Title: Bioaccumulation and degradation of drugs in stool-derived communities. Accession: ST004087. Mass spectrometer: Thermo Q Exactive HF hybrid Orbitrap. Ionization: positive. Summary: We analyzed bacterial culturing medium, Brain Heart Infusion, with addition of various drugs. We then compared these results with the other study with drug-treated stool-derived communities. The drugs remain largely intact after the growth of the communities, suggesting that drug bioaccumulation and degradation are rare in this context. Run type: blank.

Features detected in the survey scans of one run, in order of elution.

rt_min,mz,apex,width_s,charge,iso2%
2.71,282.9103,4.7e4,6,-,-
2.71,139.0488,4.3e4,7,-,-
2.71,201.9759,4.1e4,5,-,-
2.71,176.0658,3.8e4,3,-,-
2.71,163.1708,3.7e4,13,-,-
2.71,174.0551,3.1e4,2,-,-
2.71,453.7855,3.0e4,2,-,-
2.72,60.0449,6.8e5,2,-,-
2.72,90.9770,3.2e5,7,-,-
2.72,328.9155,1.1e5,6,-,-
2.72,287.8889,8.4e4,6,-,-
2.72,199.9754,7.6e4,11,-,-
2.72,212.0917,3.5e4,2,-,-
2.72,121.0690,3.3e4,5,-,-
2.72,142.0501,2.6e4,5,-,-
2.73,104.1585,2.5e5,2,-,-
2.73,494.8118,2.2e5,15,1,-
2.73,238.9073,6.7e4,6,-,-
2.73,330.9160,5.5e4,6,-,-
2.73,314.8497,4.5e4,5,-,-
2.73,356.2795,4.2e4,5,-,-
2.73,263.8997,4.1e4,5,-,-
2.73,145.1224,3.9e4,13,-,-
2.73,119.0859,3.6e4,10,-,-
2.73,147.0554,3.3e4,3,-,-
2.73,184.1808,3.1e4,4,-,-
2.73,100.0760,9.2e5,5,-,-
2.73,156.0929,4.5e5,2,-,-
2.73,200.9958,4.9e4,12,-,-
2.73,521.7726,4.6e4,5,-,-
2.73,123.0918,4.4e4,5,-,-
2.73,470.8119,4.4e4,6,-,-
2.73,134.1088,4.2e4,5,-,-
2.73,283.8762,4.2e4,5,-,-
2.73,357.8769,4.1e4,4,-,-
2.73,294.8651,3.8e4,2,-,-
2.73,228.1343,3.7e4,5,-,-
2.73,158.9610,3.5e4,5,-,-
2.73,215.1390,3.3e4,5,-,-
2.73,382.8373,3.2e4,3,-,-
2.73,384.8376,3.0e4,4,-,-
2.74,138.9954,2.0e5,9,-,-
2.74,304.8941,1.7e5,6,-,-
2.74,158.9643,1.2e5,4,-,-
2.74,233.2292,9.9e4,3,-,-
2.74,236.9070,8.1e4,6,-,-
2.74,328.8921,6.4e4,5,-,-
2.74,159.1209,4.8e4,7,-,-
2.74,188.1070,4.5e4,5,-,-
2.74,341.9238,4.4e4,10,-,-
2.74,242.9827,3.5e4,3,-,-
2.74,152.0707,3.4e4,8,-,-
2.74,181.1222,2.7e4,5,-,-
2.75,180.9898,1.4e5,13,-,-
2.75,196.1612,1.2e5,6,-,-
2.75,261.9174,1.1e5,6,-,-
2.75,132.0960,9.8e4,5,-,-
2.75,236.9387,8.5e4,6,-,-
2.75,355.8764,7.6e4,6,-,-
2.75,338.3418,5.6e4,13,-,-
2.75,209.0921,5.2e4,13,-,-
2.75,230.1134,4.7e4,2,-,-
2.75,236.9568,4.5e4,6,-,-
2.75,109.1014,4.2e4,5,-,-
2.75,294.9388,4.1e4,3,-,-
2.75,251.8888,4.1e4,3,-,-
2.75,303.8835,3.9e4,5,-,-
2.75,310.8604,3.3e4,4,-,-
2.75,107.0607,3.1e4,5,-,-
2.75,135.1016,1.4e5,9,-,-
2.75,214.1054,1.0e5,10,-,-
2.75,226.9514,9.3e4,6,-,-
2.75,168.9195,7.7e4,6,-,-
2.75,233.0786,5.1e4,8,-,-
2.75,226.0123,4.4e4,11,-,-
2.75,228.0688,4.4e4,16,-,-
2.75,219.1572,4.1e4,5,-,-
2.75,149.0710,3.9e4,4,-,-
2.75,169.0609,3.1e4,3,-,-
2.75,511.8387,2.9e4,5,-,-
2.75,160.0968,2.7e4,3,-,-
2.75,211.0617,2.2e4,5,-,-
2.76,214.1017,2.5e5,10,-,-
2.76,234.9565,1.6e5,6,-,-
2.76,214.1483,1.4e5,5,-,-
2.76,252.1442,1.1e5,2,-,-
2.76,143.9591,5.9e4,13,-,-
2.76,242.8730,4.8e4,4,-,-
2.76,535.8380,4.8e4,5,-,-
2.76,177.0548,4.8e4,10,-,-
2.76,253.1797,4.4e4,9,-,-
2.76,381.8691,4.3e4,5,-,-
2.76,277.9335,3.8e4,5,-,-
2.76,221.1384,3.8e4,3,-,-
2.76,156.1496,3.6e4,2,-,-
2.76,95.0859,3.4e4,3,-,-
2.77,193.9302,7.2e4,5,-,-
2.77,169.9774,6.4e4,16,-,-
2.77,230.0847,6.0e4,18,-,-
2.77,220.8910,5.4e4,5,-,-
2.77,224.0119,4.8e4,12,-,-
2.77,108.0739,4.6e4,12,-,-
2.77,314.9412,4.2e4,5,-,-
2.77,680.4795,3.6e4,4,-,-
2.77,185.1285,3.4e4,5,-,-
2.77,154.9903,1.1e5,20,-,-
2.77,218.0674,9.2e4,2,-,-
2.77,201.9910,6.0e4,12,-,-
2.77,186.1854,5.6e4,24,-,-
2.77,301.1412,5.6e4,16,-,-
2.77,299.9128,4.1e4,5,-,-
2.77,97.0651,3.8e4,18,-,-
2.77,76.0761,3.4e4,2,-,-
2.77,309.2271,3.3e4,3,-,-
2.78,125.0711,8.8e5,40,-,-
2.78,196.0856,2.9e5,3,-,-
2.78,225.1689,1.5e5,2,-,-
2.78,348.0706,9.9e4,5,-,-
2.78,173.0973,9.7e4,2,-,-
2.78,166.0534,5.9e4,6,-,-
2.78,125.9864,5.8e4,8,-,-
2.78,335.1255,5.6e4,7,-,-
2.78,388.3420,4.8e4,28,-,-
2.78,192.0867,4.2e4,5,-,-
2.78,87.0557,3.6e4,7,-,-
2.78,163.0953,3.4e4,3,-,-
2.79,196.1799,1.2e5,15,-,-
2.79,196.0719,1.1e5,2,-,-
2.79,219.1744,5.3e4,20,-,-
2.79,150.0139,4.3e4,2,-,-
2.79,322.1873,4.2e4,2,-,-
2.79,137.1073,3.0e4,8,-,-
2.79,174.0900,6.3e5,2,-,-
2.79,280.0922,3.4e5,2,-,-
2.79,151.1016,3.2e5,2,-,-
2.79,230.9756,2.5e5,3,-,-
2.79,134.0752,1.9e5,2,-,-
2.79,89.0762,1.7e5,2,-,-
2.79,198.1238,6.4e4,2,-,-
2.79,179.1431,2.8e4,4,-,-
2.80,153.0327,9.2e5,2,-,-
2.80,271.0495,5.8e5,2,-,-
2.80,130.0500,4.4e5,2,-,-
2.80,293.0314,4.3e5,2,-,-
2.80,106.0502,3.7e5,4,-,-
2.80,208.9936,3.5e5,2,-,-
2.80,270.0419,1.7e5,2,-,-
2.80,204.0147,1.6e5,2,-,-
2.80,131.0512,1.6e5,2,-,-
2.80,214.1445,1.4e5,4,-,-
2.80,282.9470,1.3e5,2,-,-
2.80,244.1292,1.3e5,2,-,-
2.80,423.0748,1.2e5,2,-,-
2.80,260.9649,1.2e5,2,-,-
2.80,214.0300,1.2e5,3,-,-
2.80,283.0762,1.1e5,2,-,-
2.80,310.0412,1.0e5,2,-,-
2.80,284.1717,9.1e4,2,-,-
2.80,269.1609,8.0e4,2,-,-
2.80,207.9859,7.9e4,2,-,-
2.80,192.0244,7.9e4,3,-,-
2.80,182.0925,6.2e4,2,-,-
2.80,292.0242,5.9e4,2,-,-
2.80,366.2138,4.4e4,11,-,-
2.81,147.1129,8.5e5,2,-,-
2.81,108.0627,6.0e5,2,-,-
2.81,87.0636,4.9e5,1,-,-
2.81,260.1970,3.1e5,2,-,-
2.81,86.0796,2.8e5,2,-,-
2.81,288.2031,2.1e5,3,-,-
2.81,155.0427,1.9e5,2,-,-
2.81,210.9940,8.8e4,2,-,-
2.81,294.1813,8.7e4,2,-,-
2.81,246.1561,5.9e4,3,-,-
2.81,129.1388,5.6e4,3,-,-
2.81,332.0232,5.4e4,2,-,-
2.81,250.0203,5.0e4,2,-,-
2.81,330.0086,4.2e4,10,-,-
2.81,149.1172,4.1e4,8,-,-
2.82,313.0601,4.0e5,2,-,-
2.82,335.0420,2.8e5,2,-,-
2.82,153.0915,1.2e5,3,-,-
2.82,229.1296,1.2e5,2,-,-
2.82,132.0742,7.8e4,5,-,-
2.82,271.9784,5.1e4,2,-,-
2.82,213.1133,3.7e4,4,-,-
2.82,146.1652,7.8e5,7,-,-
2.82,150.0731,7.7e5,2,-,-
2.82,195.0433,7.5e5,2,-,-
2.82,105.0741,6.6e5,2,-,-
2.82,86.0574,5.6e5,2,-,-
2.82,173.0613,3.8e5,2,-,-
2.82,377.0525,2.9e5,2,-,-
2.82,162.0761,1.5e5,7,-,-
2.82,293.0204,1.3e5,2,-,-
2.82,397.2198,1.2e5,3,-,-
2.82,189.0870,1.0e5,2,-,-
2.82,85.0511,1.0e5,2,-,-
2.82,315.0023,9.9e4,2,-,-
2.82,367.0969,7.7e4,2,-,-
